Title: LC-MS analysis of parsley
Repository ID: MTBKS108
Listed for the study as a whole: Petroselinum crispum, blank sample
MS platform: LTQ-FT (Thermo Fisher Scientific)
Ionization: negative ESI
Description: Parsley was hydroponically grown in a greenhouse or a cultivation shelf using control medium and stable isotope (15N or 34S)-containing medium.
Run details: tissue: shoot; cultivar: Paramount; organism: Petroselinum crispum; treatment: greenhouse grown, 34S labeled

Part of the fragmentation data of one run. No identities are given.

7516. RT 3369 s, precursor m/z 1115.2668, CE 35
M/Z	intensity
423.9434	20
465.1727	48
513.3623	34
666.3281	16
683.5649	35
743.0452	29
771.0497	100
799.3127	43
909.7196	13
969.4634	22
970.7988	15
981.2518	64
993.3428	29
1027.3386	60
1085.5184	13
1096.5200	66

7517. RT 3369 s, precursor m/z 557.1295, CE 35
M/Z	intensity
513.3686	7
514.3400	17
515.2393	100

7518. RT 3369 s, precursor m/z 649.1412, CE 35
M/Z	intensity
399.3201	3
487.2503	12
547.2043	4
587.3786	3
605.2322	100
625.6471	4
630.4553	6
631.2928	5

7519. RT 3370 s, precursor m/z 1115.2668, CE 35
M/Z	intensity
528.2795	22
697.2868	47
826.1082	100
939.5463	23
940.6709	30
951.6754	37
961.8943	44
986.5084	23
1024.7208	74
1097.9401	45

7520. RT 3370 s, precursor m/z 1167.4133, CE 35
M/Z	intensity
894.5409	3
906.6377	6
935.6207	3
1064.4512	5
1079.3586	100
1122.7960	3

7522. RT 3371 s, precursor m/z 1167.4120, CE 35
M/Z	intensity
1006.8998	15
1079.3906	100
1119.8145	3
1123.2284	6
1135.3783	6
1149.2950	4

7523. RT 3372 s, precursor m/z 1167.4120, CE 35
M/Z	intensity
605.1858	5
610.8582	3
699.9930	4
774.1424	5
892.4438	4
974.3296	10
1037.9810	30
1068.3345	7
1079.1580	6
1080.2830	100
1081.9780	19
1123.8862	26
1124.6360	5
1150.4026	3

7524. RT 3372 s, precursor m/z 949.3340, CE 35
M/Z	intensity
268.9546	9
398.7336	11
433.0543	10
563.3608	12
578.0235	20
619.1676	16
681.5610	8
708.8140	37
761.3267	10
763.2824	9
763.9004	21
773.3230	20
815.2590	54
845.0989	11
889.6575	14
905.4619	100
913.4152	15
931.2127	92

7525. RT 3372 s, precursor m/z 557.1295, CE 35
M/Z	intensity
513.1158	4
514.3786	16
515.1683	100

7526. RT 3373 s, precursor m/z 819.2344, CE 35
M/Z	intensity
269.1266	9
301.0126	4
545.1863	15
563.2966	6
587.2721	5
605.2176	4
642.9085	11
657.0031	4
705.8029	4
742.8648	5
775.1087	100
787.0997	9
789.3137	8
801.0480	38

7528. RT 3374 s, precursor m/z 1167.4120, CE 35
M/Z	intensity
605.0779	4
1023.4226	3
1079.3079	100
1123.1418	3

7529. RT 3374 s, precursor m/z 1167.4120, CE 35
M/Z	intensity
858.9738	3
880.3379	6
924.5564	3
1080.2275	100
1080.8782	5
1124.0841	18
1150.4506	3
